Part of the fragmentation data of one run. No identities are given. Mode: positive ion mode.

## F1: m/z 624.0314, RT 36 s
HIGH (over 30%): 622.0284
MID (5 to 30%): 540.0045
LOW (up to 5%): 393.9684; 455.9849; 475.9925; 477.9875; 558.0140

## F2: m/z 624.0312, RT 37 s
HIGH (over 30%): 622.0288
MID (5 to 30%): 540.0038
LOW (up to 5%): 393.9686; 455.9857; 475.9928; 477.9878; 558.0135; 624.0307

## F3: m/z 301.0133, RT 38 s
HIGH (over 30%): 185.0812; 186.0890; 221.0577
MID (5 to 30%): 107.0595; 108.0671; 159.0776; 169.0622; 187.0925; 204.0311; 223.0555

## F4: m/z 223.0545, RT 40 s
HIGH (over 30%): 108.0669; 149.0224; 185.0810; 186.0887
MID (5 to 30%): 107.0594; 109.0693; 120.0806; 187.0896; 221.0563; 223.0536

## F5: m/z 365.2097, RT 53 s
HIGH (over 30%): 130.0837; 141.1006; 147.1113; 157.0971; 185.0932; 185.1629; 226.1134; 262.1377; 284.1225; 333.1743

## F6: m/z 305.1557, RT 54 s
HIGH (over 30%): 305.1547
MID (5 to 30%): 108.0662; 136.0625; 145.0541; 183.9222; 185.0811; 186.0879; 223.0518; 236.8738; 280.8875

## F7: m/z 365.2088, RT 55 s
HIGH (over 30%): 129.1006; 130.0842; 141.1016; 147.1121; 157.0961; 185.0919; 185.1627; 262.1389; 284.1208; 333.1746

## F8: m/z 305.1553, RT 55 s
HIGH (over 30%): 305.1567
MID (5 to 30%): 185.0820; 186.0853
LOW (up to 5%): 107.0581; 108.0848; 110.0707; 206.0311; 212.2063; 244.0595; 258.8601

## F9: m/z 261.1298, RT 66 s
HIGH (over 30%): 261.1302
MID (5 to 30%): 145.0206; 148.0621; 159.0887; 178.0739; 192.1150; 194.8662; 202.0316; 204.1590; 222.0027

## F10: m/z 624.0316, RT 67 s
HIGH (over 30%): 622.0286
MID (5 to 30%): 477.9873; 540.0048
LOW (up to 5%): 393.9691; 415.9700; 455.9857; 475.9906; 558.0139; 624.0305

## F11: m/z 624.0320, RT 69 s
HIGH (over 30%): 622.0287
MID (5 to 30%): 540.0047
LOW (up to 5%): 393.9691; 455.9857; 475.9918; 477.9878; 558.0146; 624.0323

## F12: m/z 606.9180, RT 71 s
HIGH (over 30%): 136.0625; 164.0583; 560.9020
MID (5 to 30%): 138.0543; 232.0837; 242.1132; 312.0438; 347.2428; 407.8540; 492.8837

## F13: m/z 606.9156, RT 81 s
HIGH (over 30%): 136.0612
MID (5 to 30%): 137.0634; 164.0547; 299.1261; 385.8605; 446.8814; 464.8950; 471.9502; 485.8085; 560.9040

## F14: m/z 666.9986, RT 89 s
HIGH (over 30%): 622.0251
MID (5 to 30%): 136.0600; 415.9713; 540.0049; 602.0104; 623.0290
LOW (up to 5%): 252.2949; 455.9782; 541.0015; 624.0265

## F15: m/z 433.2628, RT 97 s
HIGH (over 30%): 173.1275; 189.0421; 201.1213; 233.1454; 321.1194
MID (5 to 30%): 128.1063; 145.0172; 162.9249; 233.0659; 277.0923

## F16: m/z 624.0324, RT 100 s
HIGH (over 30%): 622.0290
MID (5 to 30%): 477.9871; 540.0045
LOW (up to 5%): 393.9698; 415.9714; 455.9856; 475.9909; 558.0145; 624.0316

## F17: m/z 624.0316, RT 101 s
HIGH (over 30%): 622.0287
MID (5 to 30%): 540.0044
LOW (up to 5%): 393.9693; 455.9853; 475.9929; 477.9880; 558.0141

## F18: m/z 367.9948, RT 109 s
HIGH (over 30%): 145.0174; 163.0266; 189.0412; 207.0538; 233.0704; 251.0783; 277.0934; 278.0977; 321.1185
MID (5 to 30%): 234.0781

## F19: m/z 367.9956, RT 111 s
HIGH (over 30%): 145.0154; 189.0434; 233.0667; 251.0803; 277.0928; 278.0971; 321.1197
MID (5 to 30%): 146.0229; 207.0529; 234.0812

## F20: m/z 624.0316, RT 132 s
HIGH (over 30%): 622.0286
MID (5 to 30%): 540.0042
LOW (up to 5%): 393.9690; 455.9865; 475.9925; 477.9874; 558.0152; 624.0310

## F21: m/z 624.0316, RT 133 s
HIGH (over 30%): 622.0287
MID (5 to 30%): 540.0042
LOW (up to 5%): 393.9694; 413.9759; 415.9704; 455.9841; 475.9911; 477.9879; 558.0137; 624.0310

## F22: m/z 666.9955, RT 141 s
HIGH (over 30%): 622.0246
MID (5 to 30%): 540.0055; 558.0042; 572.2471; 602.0263; 603.0289; 623.0296
LOW (up to 5%): 163.0620; 455.9939; 623.1054

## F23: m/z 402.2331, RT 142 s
HIGH (over 30%): 115.9584; 133.9687; 144.0748; 155.0426; 169.0986; 172.0708; 226.1195; 231.1746
MID (5 to 30%): 141.0992; 152.0670

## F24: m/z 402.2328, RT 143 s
HIGH (over 30%): 115.9584; 127.0494; 155.0446; 169.0977; 172.0721
MID (5 to 30%): 144.0765; 226.1209; 227.1202; 231.1689; 245.9269

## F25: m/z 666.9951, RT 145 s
HIGH (over 30%): 622.0260
MID (5 to 30%): 540.0065; 558.0070; 602.0140; 623.0310
LOW (up to 5%): 152.0529; 351.9481; 458.9824; 475.8320; 622.1365

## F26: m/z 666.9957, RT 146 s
HIGH (over 30%): 622.0250
MID (5 to 30%): 303.6828; 351.9594; 398.0007; 413.9846; 475.9962; 477.9840; 540.0051; 602.0158; 623.0289

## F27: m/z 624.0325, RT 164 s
HIGH (over 30%): 622.0291
MID (5 to 30%): 540.0040
LOW (up to 5%): 393.9688; 455.9863; 475.9914; 477.9875; 558.0140; 624.0309

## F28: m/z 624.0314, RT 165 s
HIGH (over 30%): 622.0284
MID (5 to 30%): 540.0048
LOW (up to 5%): 393.9694; 413.9755; 455.9862; 475.9914; 477.9873; 558.0143; 624.0306

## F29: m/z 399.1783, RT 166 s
HIGH (over 30%): 115.9589; 133.9684
MID (5 to 30%): 265.9406; 309.9571; 311.9492; 329.9537; 331.9532; 332.9327; 355.9572; 393.9705

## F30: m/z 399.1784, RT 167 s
HIGH (over 30%): 115.9595; 373.9598
MID (5 to 30%): 128.9650; 133.9696; 246.9311; 309.9490; 331.9469; 393.9721; 395.9646; 396.9604

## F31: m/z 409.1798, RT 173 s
HIGH (over 30%): 409.1815
MID (5 to 30%): 110.0694; 120.0778; 129.1010; 140.1008; 166.0620; 173.0916; 173.1261; 277.0897; 320.1459

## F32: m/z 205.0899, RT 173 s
HIGH (over 30%): 100.9893; 126.0404; 139.0496; 145.0168; 161.0624; 163.0268; 189.0432
MID (5 to 30%): 119.0036; 181.0354; 183.0795

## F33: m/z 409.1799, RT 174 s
HIGH (over 30%): 409.1811
MID (5 to 30%): 102.0531; 129.1022; 159.0896; 170.0609; 173.0886; 186.1244; 209.0935; 216.1276; 251.1111

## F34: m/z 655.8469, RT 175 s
HIGH (over 30%): 110.0701; 129.1007; 166.0598; 209.1357; 220.1054; 237.1329; 350.2200; 356.1431
MID (5 to 30%): 251.1487; 258.1476

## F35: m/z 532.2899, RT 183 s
HIGH (over 30%): 532.2892
MID (5 to 30%): 147.0745; 158.0896; 175.1183; 216.0967; 226.1535; 229.1271; 342.2152; 359.2330; 394.2043

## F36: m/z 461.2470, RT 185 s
HIGH (over 30%): 110.0714; 166.0598; 180.1117; 220.1098; 227.0998; 237.1328; 350.2158
MID (5 to 30%): 209.1344; 251.1479; 451.2590

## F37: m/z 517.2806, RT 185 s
HIGH (over 30%): 205.0897
MID (5 to 30%): 110.0714; 173.0540; 183.0765; 186.1231; 195.0815; 204.1355; 352.1606; 410.2155; 416.2422

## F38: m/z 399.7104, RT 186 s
HIGH (over 30%): 110.0707; 115.9595; 129.1021; 130.0634; 159.0901; 266.1227
MID (5 to 30%): 120.0817; 133.9692; 141.1019; 209.1041

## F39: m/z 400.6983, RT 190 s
HIGH (over 30%): 115.9589
MID (5 to 30%): 129.1010; 133.9685; 210.9140; 229.9208; 247.9366; 290.9244; 316.9817; 373.9617; 393.9689

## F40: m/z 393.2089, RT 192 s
HIGH (over 30%): 393.2066
MID (5 to 30%): 110.0729; 129.0999; 169.0992; 201.1200; 298.9831; 310.1433; 311.1671; 327.1644; 347.1853

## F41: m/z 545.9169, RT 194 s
HIGH (over 30%): 110.0707; 133.0605; 189.0872; 217.0788; 223.1512
MID (5 to 30%): 102.0527; 199.1062; 251.1493; 352.1595; 367.6714

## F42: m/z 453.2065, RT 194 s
HIGH (over 30%): 453.2068
MID (5 to 30%): 110.0685; 129.1015; 134.0434; 136.0731; 235.1412; 267.9378; 275.1372; 323.6945; 341.2277

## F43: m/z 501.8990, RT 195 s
HIGH (over 30%): 110.0710; 120.0798; 130.0494; 147.0761; 209.1017; 303.1167; 328.1494; 346.1606; 453.2009
MID (5 to 30%): 169.1313

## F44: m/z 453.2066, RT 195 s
HIGH (over 30%): 453.2088
MID (5 to 30%): 110.0702; 129.1026; 130.0858; 173.1273; 226.1177; 339.2205
LOW (up to 5%): 212.1426; 230.1829; 290.7741

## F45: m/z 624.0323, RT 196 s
HIGH (over 30%): 622.0288
MID (5 to 30%): 540.0046
LOW (up to 5%): 393.9696; 455.9865; 475.9907; 477.9881; 558.0145

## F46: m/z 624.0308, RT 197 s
HIGH (over 30%): 622.0289
MID (5 to 30%): 540.0043
LOW (up to 5%): 393.9693; 455.9862; 475.9917; 477.9881; 558.0147; 624.0308

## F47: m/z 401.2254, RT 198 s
HIGH (over 30%): 115.9584; 129.1011; 133.9681; 159.0900
MID (5 to 30%): 129.0661; 130.0647; 132.0794; 155.1174; 170.0593; 186.1239

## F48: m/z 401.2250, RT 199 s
HIGH (over 30%): 110.0705; 113.9640; 115.9591; 129.1006; 159.0889; 186.1233; 246.9201
MID (5 to 30%): 170.0585; 187.1434; 259.0818

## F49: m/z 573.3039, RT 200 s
HIGH (over 30%): 132.1002; 145.0952; 171.1110; 173.0907; 199.1065; 203.1370; 227.1014; 356.1450; 357.1909; 407.7159

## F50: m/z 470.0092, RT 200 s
HIGH (over 30%): 110.0698; 120.0788; 129.1021; 147.1097; 181.1072; 209.1021; 234.1235; 251.1435; 266.1595; 366.1742

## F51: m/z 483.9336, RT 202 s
HIGH (over 30%): 110.0711; 120.0796; 129.1013; 156.0751; 157.0954; 171.1470; 209.1022; 228.1335; 306.1195; 447.2333

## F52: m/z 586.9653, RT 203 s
HIGH (over 30%): 110.0689; 129.1018; 136.0767; 159.0895; 216.0972; 266.1208; 558.0135
MID (5 to 30%): 182.0802; 186.1243; 514.2917

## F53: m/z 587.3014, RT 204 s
HIGH (over 30%): 110.0702; 129.1012; 159.0903; 186.1220; 216.0964; 307.0009
MID (5 to 30%): 129.0655; 182.0798; 209.1015; 266.1224

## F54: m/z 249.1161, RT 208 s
HIGH (over 30%): 100.9906; 139.0509; 145.0167; 161.0646; 163.0273; 189.0414; 205.0901; 207.0535; 233.0676; 249.1178

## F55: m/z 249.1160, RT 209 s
HIGH (over 30%): 100.9909; 139.0477; 145.0161; 163.0268; 189.0418; 207.0512; 233.0688
MID (5 to 30%): 161.0629; 205.0873; 249.1125

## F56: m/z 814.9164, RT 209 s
HIGH (over 30%): 171.0751; 226.1543; 284.1216; 286.1391; 355.1602; 471.3244; 578.3093; 642.3912; 773.4307; 814.9218

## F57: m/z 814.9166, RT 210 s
HIGH (over 30%): 226.1545; 284.1240; 343.1195; 355.1595; 373.1670; 456.2109; 471.3286; 578.3058; 642.3846; 814.9155

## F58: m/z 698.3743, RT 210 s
HIGH (over 30%): 110.0700; 223.1530; 251.1483; 352.1960
MID (5 to 30%): 178.1317; 215.1347; 227.1036; 356.1457; 578.2912; 698.3738

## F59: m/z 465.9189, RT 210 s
HIGH (over 30%): 110.0704; 129.1022; 132.1016; 178.1321; 223.1541; 251.1485; 290.1593
MID (5 to 30%): 199.1059; 227.1010; 352.1951

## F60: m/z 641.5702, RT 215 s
HIGH (over 30%): 129.1009; 199.1079; 216.1326; 227.1010; 315.2017; 498.2656
MID (5 to 30%): 226.1189; 256.1644; 269.1244; 611.3441

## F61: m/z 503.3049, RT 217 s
HIGH (over 30%): 110.0701; 133.0850; 164.1155; 177.1122; 209.1385; 237.1307; 467.1870
MID (5 to 30%): 134.0870; 175.0924; 238.1180

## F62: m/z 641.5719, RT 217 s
HIGH (over 30%): 129.1015; 199.1062; 216.1324; 226.1184; 315.2010
MID (5 to 30%): 155.0789; 256.1638; 269.1212; 377.1539; 602.0186

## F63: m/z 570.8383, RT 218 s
HIGH (over 30%): 120.0793; 129.1019; 155.1184; 156.0111; 186.0872; 240.1350; 356.2273; 417.2415; 467.2660; 566.3251

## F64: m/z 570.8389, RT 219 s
HIGH (over 30%): 129.1008; 157.1321; 185.1266; 186.0854; 203.1366; 239.1501; 240.1335; 299.1680; 311.1700; 356.2298

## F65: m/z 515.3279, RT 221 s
HIGH (over 30%): 171.1163; 186.1262; 285.1602; 356.2348
MID (5 to 30%): 172.0741; 214.1228; 231.1747; 286.1604; 339.2097; 384.2303

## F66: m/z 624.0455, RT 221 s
HIGH (over 30%): 622.0416
MID (5 to 30%): 540.0157
LOW (up to 5%): 393.9768; 455.9938; 476.0010; 477.9972; 558.0266; 624.0444

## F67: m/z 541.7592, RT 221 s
HIGH (over 30%): 129.1039; 166.0660; 181.1125; 192.0786; 203.1418; 209.1066; 212.1053; 238.1216; 397.2161; 538.2327

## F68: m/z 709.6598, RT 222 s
HIGH (over 30%): 129.1041
MID (5 to 30%): 106.0524; 201.0934; 209.0939; 213.0889; 216.1384; 226.1224; 240.1386; 313.1901; 344.1282

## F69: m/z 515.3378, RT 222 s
HIGH (over 30%): 171.1193; 186.1305; 285.1658
MID (5 to 30%): 172.0779; 226.1264; 271.1482; 286.1664; 339.2152; 356.2427; 384.2391

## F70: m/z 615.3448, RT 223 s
HIGH (over 30%): 129.1081; 132.1048; 170.1395; 185.1686; 187.0783; 203.1475; 214.1247; 244.1080; 266.1359; 329.1589

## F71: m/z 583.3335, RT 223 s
HIGH (over 30%): 110.0748; 120.0856; 129.1077; 166.0927; 181.1145; 209.1107; 263.1087; 280.1412; 476.0009; 558.0394

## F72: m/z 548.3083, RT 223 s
HIGH (over 30%): 129.1065; 213.0950; 226.1616; 235.1253; 284.1352
MID (5 to 30%): 110.0753; 116.0728; 130.0538; 238.1247; 260.2060

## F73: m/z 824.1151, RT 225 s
HIGH (over 30%): 129.1045; 185.1669; 213.1634; 284.1267; 300.1961
MID (5 to 30%): 141.1026; 185.0944; 187.0847; 280.1523; 824.1038

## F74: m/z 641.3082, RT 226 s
HIGH (over 30%): 110.0702; 133.0598; 145.0951; 173.0906; 187.1428; 199.1070; 227.1008; 352.1598; 359.1537
MID (5 to 30%): 268.1655

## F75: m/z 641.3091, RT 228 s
HIGH (over 30%): 110.0697; 133.0597; 145.0965; 173.0894; 187.1426; 199.1056; 223.1528; 227.1009; 352.1609; 359.1548

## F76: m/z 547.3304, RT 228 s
HIGH (over 30%): 129.1019; 133.0848
MID (5 to 30%): 110.0718; 120.0779; 131.0749; 134.0888; 136.0739; 177.1105; 187.1445; 213.0835

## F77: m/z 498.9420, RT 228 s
HIGH (over 30%): 110.0705; 166.0602; 220.1073; 237.1336; 350.2180
MID (5 to 30%): 132.1012; 203.1374; 209.1383; 227.1016; 451.2635

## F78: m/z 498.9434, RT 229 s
HIGH (over 30%): 110.0709; 132.1013; 166.0603; 220.1073; 237.1340; 350.2169
MID (5 to 30%): 209.1387; 227.1016; 251.1496; 451.2639

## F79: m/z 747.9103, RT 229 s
HIGH (over 30%): 166.0600; 237.1335; 350.2173
MID (5 to 30%): 110.0707; 173.0913; 209.1391; 220.1069; 238.1353; 451.2632; 747.9092

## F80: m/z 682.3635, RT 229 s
HIGH (over 30%): 110.0703; 156.0762; 280.1382
MID (5 to 30%): 129.1014; 141.0996; 237.1343; 298.1404; 365.2233; 423.2348; 680.8548

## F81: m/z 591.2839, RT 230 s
HIGH (over 30%): 110.0707; 212.1024; 308.1708
MID (5 to 30%): 132.1011; 209.1024; 209.1383; 237.1327; 238.1179; 407.2379; 467.1859

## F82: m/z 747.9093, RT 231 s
HIGH (over 30%): 166.0595; 237.1335; 350.2159
MID (5 to 30%): 110.0701; 173.0918; 209.1404; 220.1069; 238.1364; 451.2630; 747.9062

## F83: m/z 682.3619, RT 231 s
HIGH (over 30%): 110.0700; 156.0763; 280.1394
MID (5 to 30%): 169.0950; 199.1072; 223.1527; 262.1262; 298.1336; 393.2225; 423.2339

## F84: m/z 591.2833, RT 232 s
HIGH (over 30%): 110.0705; 212.1018; 238.1180; 308.1707; 467.1876
MID (5 to 30%): 203.1375; 209.1021; 209.1386; 397.2054; 407.2378

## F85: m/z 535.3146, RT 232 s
HIGH (over 30%): 129.1012; 171.1121; 226.1176; 325.1864; 330.1977
MID (5 to 30%): 110.0711; 120.0813; 198.1236; 199.1058; 331.2008

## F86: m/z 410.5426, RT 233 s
HIGH (over 30%): 110.0701; 120.0824; 187.1433; 189.0860; 213.0775; 217.0809; 241.0748; 356.1026
MID (5 to 30%): 155.0828; 197.1281

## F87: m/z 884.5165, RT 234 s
HIGH (over 30%): 228.1335; 327.2005; 398.2375; 426.2696; 497.3061; 682.3855; 683.3898; 795.4687; 796.4684; 884.5159

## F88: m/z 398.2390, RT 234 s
HIGH (over 30%): 115.9590; 133.9680; 373.9638
MID (5 to 30%): 120.0828; 129.1015; 229.1137; 248.9168; 300.1493; 355.9529; 393.9662

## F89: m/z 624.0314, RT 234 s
HIGH (over 30%): 622.0285
MID (5 to 30%): 477.9873; 540.0045
LOW (up to 5%): 393.9691; 455.9850; 475.9913; 558.0144

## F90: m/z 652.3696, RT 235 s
HIGH (over 30%): 129.1019; 136.0744; 181.0973; 186.0859; 203.1372; 257.1230; 292.1266; 519.2916
MID (5 to 30%): 228.1324; 618.3602

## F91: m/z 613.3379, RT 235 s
HIGH (over 30%): 613.3386
LOW (up to 5%): 101.0696; 120.0823; 129.1034; 133.0849; 177.1078; 185.0892; 186.1198; 200.1008; 440.6824

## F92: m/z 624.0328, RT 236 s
HIGH (over 30%): 622.0284
MID (5 to 30%): 540.0047
LOW (up to 5%): 393.9688; 455.9862; 475.9918; 477.9870; 558.0142; 624.0302

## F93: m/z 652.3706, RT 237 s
HIGH (over 30%): 129.1029; 136.0743; 181.0975; 186.0868; 203.1373; 228.1346; 257.1228; 292.1277; 519.2896
MID (5 to 30%): 185.1265

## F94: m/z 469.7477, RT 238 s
HIGH (over 30%): 110.0707; 120.0802; 169.0967; 209.1029; 262.1337; 280.1390; 393.2200
MID (5 to 30%): 129.1004; 141.1002; 181.1056

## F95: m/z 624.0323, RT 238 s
HIGH (over 30%): 622.0289
MID (5 to 30%): 540.0039
LOW (up to 5%): 393.9690; 475.9914; 477.9877; 558.0140; 624.0312

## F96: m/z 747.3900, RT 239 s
HIGH (over 30%): 129.1006; 230.1460; 586.3197; 740.3929; 741.3965
MID (5 to 30%): 199.1126; 393.2185; 492.2798; 643.3347; 688.3929

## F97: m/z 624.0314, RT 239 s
HIGH (over 30%): 622.0291
MID (5 to 30%): 540.0046
LOW (up to 5%): 393.9697; 455.9857; 475.9931; 477.9883; 558.0139; 624.0321

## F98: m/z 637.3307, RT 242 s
HIGH (over 30%): 110.0695; 130.0487; 147.0760; 169.1325; 175.0884; 203.0831; 440.2468
MID (5 to 30%): 120.0784; 294.1810; 441.2524

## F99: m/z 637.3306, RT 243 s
HIGH (over 30%): 110.0705; 120.0804; 130.0491; 147.0756; 169.1318; 175.0886; 203.0843; 302.1520; 440.2495
MID (5 to 30%): 294.1803

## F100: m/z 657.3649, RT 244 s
HIGH (over 30%): 657.3648
MID (5 to 30%): 110.0727; 129.1037; 275.1112
LOW (up to 5%): 120.0778; 152.0593; 304.1716; 327.6876; 341.1694; 622.0299

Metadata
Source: Homo sapiens
Acquired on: maXis
Run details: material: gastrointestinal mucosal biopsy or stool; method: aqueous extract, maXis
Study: Human dataset
Tags: Human, Gastrointestinal tract
Accession: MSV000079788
